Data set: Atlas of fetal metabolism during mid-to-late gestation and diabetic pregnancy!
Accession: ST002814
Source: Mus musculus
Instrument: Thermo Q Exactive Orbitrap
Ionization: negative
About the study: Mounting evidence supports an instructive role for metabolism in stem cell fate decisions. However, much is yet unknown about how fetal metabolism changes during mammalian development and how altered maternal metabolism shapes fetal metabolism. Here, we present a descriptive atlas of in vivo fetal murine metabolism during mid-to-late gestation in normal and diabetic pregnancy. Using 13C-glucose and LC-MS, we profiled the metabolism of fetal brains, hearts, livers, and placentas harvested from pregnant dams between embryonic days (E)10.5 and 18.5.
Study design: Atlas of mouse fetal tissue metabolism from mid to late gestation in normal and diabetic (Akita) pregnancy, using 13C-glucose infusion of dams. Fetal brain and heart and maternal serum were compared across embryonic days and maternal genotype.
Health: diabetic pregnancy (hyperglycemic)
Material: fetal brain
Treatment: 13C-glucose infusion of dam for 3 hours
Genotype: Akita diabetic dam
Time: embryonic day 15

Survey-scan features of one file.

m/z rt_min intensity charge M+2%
152.5334 5.60 1.9e4 - -
327.0437 5.60 1.6e4 - -
182.9360 5.66 1.5e5 - -
182.9562 5.66 1.2e5 - -
116.0565 5.66 6.6e4 - -
265.0436 5.66 5.1e4 - -
184.9323 5.66 4.6e4 - -
129.0021 5.66 4.0e4 - -
192.0867 5.66 3.3e4 - -
450.9468 5.66 2.6e4 - -
454.1488 5.66 2.6e4 - -
166.0301 5.66 2.6e4 - -
371.0819 5.66 2.4e4 - -
166.0460 5.66 2.1e4 - -
140.9767 5.66 2.0e4 - -
317.0982 5.66 2.0e4 - -
220.9354 5.66 1.9e4 - -
168.0626 5.66 1.9e4 - -
257.9239 5.66 1.8e4 - -
233.0770 5.71 1.3e5 - -
150.0407 5.71 1.1e5 - -
240.0538 5.71 7.3e4 - -
784.1482 5.71 7.0e4 1 -
143.0448 5.71 5.7e4 - -
302.1349 5.71 4.6e4 - -
391.5702 5.71 3.7e4 - -
298.9126 5.71 3.4e4 - -
191.0378 5.71 2.8e4 - -
134.9717 5.71 2.6e4 - -
188.9382 5.71 2.5e4 - -
308.0982 5.71 2.2e4 - -
360.1042 5.71 2.2e4 - -
455.0960 5.71 2.1e4 - -
113.0594 5.71 1.6e4 - -
105.0179 5.76 1.4e5 - -
116.0601 5.76 8.7e4 - -
165.0755 5.76 7.8e4 - -
190.9480 5.76 6.5e4 - -
116.0368 5.76 5.0e4 - -
182.9464 5.76 4.6e4 - -
116.9271 5.76 4.1e4 - -
128.9788 5.76 3.8e4 - -
194.9048 5.76 3.5e4 - -
94.9545 5.76 3.2e4 - -
191.0910 5.76 3.1e4 - -
342.0420 5.76 2.9e4 - -
165.9962 5.76 2.5e4 - -
166.0770 5.76 2.3e4 - -
296.0728 5.76 2.1e4 - -
166.0604 5.76 1.9e4 - -
194.9390 5.76 1.8e4 - -
184.9431 5.76 1.7e4 - -
417.0778 5.76 1.5e4 - -
149.0441 5.82 1.9e5 - -
365.0351 5.82 8.2e4 - -
154.9459 5.82 5.2e4 - -
114.0496 5.82 4.5e4 - -
232.9236 5.82 4.3e4 - -
235.9527 5.82 3.9e4 - -
288.0206 5.82 3.3e4 - -
173.9564 5.82 3.3e4 - -
232.0641 5.82 2.5e4 - -
166.0647 5.82 2.1e4 - -
197.9566 5.82 1.7e4 - -
185.0442 5.82 1.5e4 - -
199.0965 5.82 1.5e4 - -
88.0389 5.87 1.8e5 - -
254.0331 5.87 1.7e5 - -
236.0039 5.87 1.1e5 - -
225.0543 5.87 8.2e4 - -
184.0601 5.87 7.9e4 - -
212.0222 5.87 7.6e4 - -
182.9956 5.87 6.6e4 - -
145.0604 5.87 5.7e4 - -
429.1501 5.87 5.6e4 - -
390.9803 5.87 5.5e4 - -
305.0619 5.87 5.4e4 - -
182.9295 5.87 4.7e4 - -
114.0380 5.87 3.8e4 - -
177.0394 5.87 3.8e4 - -
189.0753 5.87 3.1e4 - -
253.0305 5.87 3.0e4 - -
201.0757 5.87 3.0e4 - -
154.0471 5.87 2.9e4 - -
215.0916 5.87 2.9e4 - -
347.0246 5.87 2.9e4 - -
292.0466 5.87 2.6e4 - -
114.0466 5.87 2.5e4 - -
205.0816 5.87 2.3e4 - -
174.9534 5.87 2.3e4 - -
343.0625 5.87 2.3e4 - -
210.0428 5.87 2.2e4 - -
208.9337 5.87 2.1e4 - -
114.0615 5.87 2.1e4 - -
201.0868 5.87 1.9e4 - -
238.0299 5.87 1.9e4 - -
196.0276 5.87 1.8e4 - -
320.0612 5.87 1.6e4 - -
170.9956 5.92 2.2e5 - -
131.0448 5.92 2.0e5 - -
114.0412 5.92 1.4e5 - -
187.1076 5.92 1.3e5 - -
182.9874 5.92 1.3e5 - -
114.0670 5.92 1.2e5 - -
222.0431 5.92 1.1e5 - -
114.0862 5.92 1.1e5 - -
166.0167 5.92 9.3e4 - -
140.0703 5.92 8.0e4 - -
114.0588 5.92 7.3e4 - -
135.0099 5.92 7.1e4 - -
336.8975 5.92 5.2e4 - -
305.0106 5.92 4.5e4 - -
142.0495 5.92 4.5e4 - -
180.0397 5.92 4.4e4 - -
114.0580 5.92 4.4e4 - -
317.1110 5.92 4.0e4 - -
306.0830 5.92 3.9e4 - -
216.0865 5.92 3.6e4 - -
139.0056 5.92 3.3e4 - -
313.0033 5.92 3.1e4 - -
362.9684 5.92 3.1e4 - -
114.0600 5.92 2.9e4 - -
180.1281 5.92 2.9e4 - -
114.0632 5.92 2.8e4 - -
406.9010 5.92 2.6e4 - -
179.0339 5.92 2.4e4 - -
129.0577 5.92 2.4e4 - -
414.0703 5.92 2.3e4 - -
162.0394 5.92 2.3e4 - -
185.0805 5.92 2.2e4 - -
127.9976 5.92 2.1e4 - -
339.0929 5.92 2.0e4 - -
310.1289 5.92 1.7e4 - -
138.0384 5.97 2.2e5 - -
252.1082 5.97 1.2e5 - -
354.0822 5.97 1.1e5 1 -
242.0402 5.97 8.4e4 - -
405.1031 5.97 7.4e4 - -
413.1354 5.97 7.1e4 - -
399.0953 5.97 6.7e4 - -
361.1397 5.97 5.7e4 - -
229.0472 5.97 5.6e4 - -
594.2087 5.97 5.2e4 - -
218.0214 5.97 4.3e4 - -
115.0516 5.97 4.3e4 - -
312.1194 5.97 4.0e4 - -
277.0855 5.97 3.2e4 - -
217.1182 5.97 3.1e4 - -
295.9959 5.97 2.4e4 - -
432.0079 5.97 2.2e4 - -
240.1427 5.97 1.8e4 - -
200.0021 5.97 1.7e4 - -
184.9258 5.97 1.5e4 - -
136.9900 5.97 1.5e4 - -
239.0027 6.03 2.4e5 - -
132.0288 6.03 2.0e5 - -
372.0926 6.03 2.0e5 1 -
308.9943 6.03 1.8e5 - -
316.9800 6.03 1.8e5 - -
114.0223 6.03 1.3e5 - -
115.0022 6.03 1.1e5 - -
333.9943 6.03 7.4e4 - -
294.0871 6.03 7.2e4 - -
167.0119 6.03 7.2e4 - -
348.0860 6.03 6.9e4 - -
252.0651 6.03 6.7e4 - -
282.0836 6.03 6.4e4 - -
114.0881 6.03 5.7e4 - -
238.0064 6.03 5.4e4 - -
180.0011 6.03 5.2e4 - -
315.9837 6.03 5.2e4 - -
132.0652 6.03 4.4e4 - -
333.0114 6.03 3.7e4 - -
163.0387 6.03 2.9e4 - -
135.0497 6.03 2.8e4 - -
242.1023 6.03 2.8e4 - -
371.1088 6.03 2.7e4 - -
332.1344 6.03 2.5e4 - -
215.0553 6.03 2.5e4 - -
137.9852 6.03 2.4e4 - -
377.1555 6.03 2.4e4 - -
411.0885 6.03 2.1e4 - -
215.1029 6.03 2.1e4 - -
118.0213 6.03 2.0e4 - -
244.1182 6.03 1.9e4 - -
211.0383 6.08 1.1e5 - -
159.0762 6.08 8.2e4 - -
182.9329 6.08 5.9e4 - -
369.0976 6.08 4.8e4 - -
220.0816 6.08 4.4e4 - -
338.0029 6.08 4.3e4 - -
544.2248 6.08 4.1e4 - -
290.0875 6.08 3.1e4 - -
378.1030 6.08 2.8e4 - -
335.0419 6.08 2.6e4 - -
232.0928 6.08 2.5e4 - -
324.0563 6.08 2.4e4 - -
255.0347 6.08 2.3e4 - -
311.1144 6.08 2.1e4 - -
105.9345 6.08 2.0e4 - -
112.0390 6.08 1.6e4 - -
135.0460 6.13 1.3e5 - -
135.0232 6.13 9.6e4 - -
135.0125 6.13 7.7e4 - -
363.1528 6.13 7.4e4 - -
135.0328 6.13 5.5e4 - -
141.0655 6.13 5.3e4 - -
339.1913 6.13 4.6e4 - -
184.9516 6.13 4.1e4 - -
135.0070 6.13 3.4e4 - -
159.0397 6.13 3.2e4 - -
114.0183 6.13 3.2e4 - -
144.0652 6.13 3.1e4 - -
331.0697 6.13 2.8e4 - -
135.0354 6.13 2.8e4 - -
330.0660 6.13 2.3e4 - -
174.0761 6.13 2.1e4 - -
138.9861 6.13 1.9e4 - -
160.0238 6.13 1.8e4 - -
362.1017 6.18 1.5e5 - -
245.1134 6.18 1.3e5 - -
135.0112 6.18 9.7e4 - -
135.0715 6.18 5.9e4 - -
356.0645 6.18 5.6e4 - -
175.0713 6.18 5.0e4 - -
502.2755 6.18 4.8e4 - -
361.1243 6.18 4.4e4 - -
238.0495 6.18 3.5e4 - -
182.9807 6.18 3.5e4 - -
135.0390 6.18 2.6e4 - -
287.1056 6.18 2.5e4 - -
193.0344 6.18 2.5e4 - -
286.9223 6.18 2.4e4 - -
287.0348 6.18 2.3e4 - -
411.1399 6.18 1.9e4 - -
154.0609 6.18 1.7e4 - -
352.1239 6.18 1.6e4 - -
431.1687 6.18 1.6e4 - -
479.0776 6.18 1.5e4 - -
103.0022 6.23 1.9e5 - -
309.0456 6.23 1.7e5 1 -
76.9686 6.23 1.5e5 - -
203.1027 6.23 9.4e4 - -
347.1087 6.23 9.2e4 - -
83.0124 6.23 8.1e4 - -
355.0509 6.23 7.2e4 - -
326.0719 6.23 6.7e4 - -
152.9944 6.23 5.0e4 - -
178.1074 6.23 4.9e4 - -
204.0868 6.23 4.6e4 - -
120.0652 6.23 4.4e4 - -
347.0572 6.23 4.3e4 - -
381.2231 6.23 3.5e4 - -
94.9916 6.23 3.1e4 - -
356.1189 6.23 2.8e4 - -
201.1233 6.23 2.5e4 - -
161.0555 6.23 2.4e4 - -
236.0766 6.23 2.3e4 - -
207.0331 6.23 2.0e4 - -
100.9959 6.23 1.7e4 - -
160.9480 6.23 1.7e4 - -
122.0314 6.23 1.5e4 - -
158.1173 6.28 2.0e5 1 -
73.0281 6.28 1.8e5 - -
262.1290 6.28 1.4e5 - -
99.0437 6.28 1.4e5 - -
141.0155 6.28 1.3e5 - -
160.0965 6.28 1.1e5 - -
365.1190 6.28 1.1e5 - -
182.9868 6.28 1.0e5 - -
185.0055 6.28 9.2e4 - -
327.1585 6.28 8.0e4 - -
383.2025 6.28 6.8e4 - -
135.0436 6.28 6.2e4 - -
225.0370 6.28 5.4e4 - -
544.3068 6.28 4.9e4 - -
191.0549 6.28 4.0e4 - -
325.0402 6.28 3.9e4 - -
206.1020 6.28 3.7e4 - -
334.1975 6.28 3.3e4 - -
209.0656 6.28 2.8e4 - -
224.9982 6.28 2.6e4 - -
195.0738 6.28 2.5e4 - -
542.3280 6.28 2.4e4 - -
365.1915 6.28 2.4e4 - -
296.1339 6.28 2.2e4 - -
315.0922 6.33 2.2e5 1 -
174.0395 6.33 1.1e5 - -
197.0210 6.33 8.6e4 - -
279.0521 6.33 8.5e4 - -
437.0689 6.33 6.8e4 - -
345.1028 6.33 6.0e4 - -
406.1471 6.33 3.2e4 - -
403.0271 6.33 2.7e4 - -
193.0706 6.33 2.6e4 - -
158.0446 6.33 2.5e4 - -
278.0556 6.33 2.0e4 - -
241.2165 6.33 1.5e4 - -
323.0780 6.39 2.2e5 1 -
303.0575 6.39 1.3e5 - -
322.0815 6.39 4.9e4 - -
335.0494 6.39 4.4e4 - -
267.0245 6.39 3.5e4 - -
307.0662 6.45 1.5e5 - -
142.9158 6.45 9.7e4 - -
140.9178 6.45 9.4e4 - -
252.9346 6.45 7.9e4 - -
271.9592 6.45 7.7e4 - -
367.1041 6.45 4.3e4 - -
353.0888 6.45 3.6e4 - -
252.0540 6.45 2.9e4 - -
185.0206 6.45 1.8e4 - -
230.9853 6.45 1.7e4 - -
284.1244 6.45 1.7e4 - -
78.9174 6.50 2.0e5 - -
146.0808 6.50 1.3e5 - -
205.0366 6.50 1.3e5 - -
198.0704 6.50 1.1e5 - -
218.0421 6.50 9.7e4 - -
411.0813 6.50 8.9e4 - -
359.0471 6.50 8.4e4 - -
254.9324 6.50 8.1e4 - -
269.9613 6.50 7.8e4 - -
272.0537 6.50 7.8e4 - -
283.0291 6.50 5.2e4 - -
159.5410 6.50 5.0e4 - -
377.0577 6.50 4.1e4 - -
378.0959 6.50 3.8e4 - -
246.0976 6.50 3.3e4 - -
303.0011 6.50 3.1e4 - -
274.0507 6.50 2.9e4 - -
211.0824 6.50 2.8e4 - -
252.8833 6.55 1.2e5 - -
254.8813 6.55 1.2e5 - -
255.8215 6.55 8.3e4 - -
257.8184 6.55 8.0e4 - -
330.9179 6.55 6.6e4 - -
357.0665 6.55 6.0e4 - -
132.8664 6.55 5.7e4 - -
282.1187 6.55 5.5e4 - -
239.1140 6.55 4.4e4 - -
96.9787 6.55 4.3e4 - -
219.0357 6.55 3.9e4 - -
342.0733 6.55 3.7e4 - -
218.9399 6.55 3.5e4 - -
361.0061 6.55 3.5e4 - -
268.9297 6.55 3.3e4 - -
74.9605 6.55 3.2e4 - -
224.0117 6.55 3.2e4 - -
220.0388 6.55 2.9e4 - -
188.0664 6.55 2.8e4 - -
226.9374 6.55 2.4e4 - -
220.9366 6.55 2.3e4 - -
92.9265 6.60 1.2e5 - -
164.8348 6.60 1.1e5 - -
94.9236 6.60 9.0e4 - -
201.8008 6.60 7.9e4 - -
227.1026 6.60 7.6e4 - -
312.9076 6.60 6.1e4 - -
227.0841 6.60 5.5e4 - -
196.0639 6.60 4.8e4 - -
304.0151 6.60 4.3e4 - -
134.8636 6.60 3.7e4 - -
330.0599 6.60 3.4e4 - -
170.8322 6.60 3.0e4 - -
332.8584 6.60 2.5e4 - -
248.0532 6.66 1.6e5 - -
305.0441 6.66 1.2e5 - -
572.0780 6.66 9.3e4 - -
226.9601 6.66 6.9e4 - -
184.9341 6.66 4.3e4 - -
165.0329 6.66 4.1e4 - -
324.0971 6.66 3.9e4 - -
358.1247 6.66 3.9e4 - -
306.0119 6.66 3.3e4 - -
180.9900 6.66 3.1e4 - -
228.9007 6.66 2.6e4 - -
286.1232 6.71 2.1e5 - -
290.0876 6.71 1.9e5 - -
348.0862 6.71 1.9e5 - -
185.0112 6.71 1.5e5 - -
285.0447 6.71 1.4e5 - -
325.0938 6.71 1.3e5 - -
381.0835 6.71 1.3e5 - -
182.9346 6.71 1.3e5 - -
369.1196 6.71 1.2e5 - -
256.1127 6.71 1.2e5 - -
182.9877 6.71 1.2e5 - -
326.0639 6.71 1.2e5 - -
253.1026 6.71 1.0e5 - -
286.0693 6.71 9.2e4 - -
209.9330 6.71 8.4e4 - -
226.9041 6.71 8.2e4 - -
131.0448 6.71 7.6e4 - -
160.0601 6.71 6.3e4 - -
283.1132 6.71 6.2e4 - -
227.0046 6.71 5.7e4 - -
245.0063 6.71 5.6e4 - -
288.9083 6.71 5.6e4 - -
364.9839 6.71 5.5e4 - -
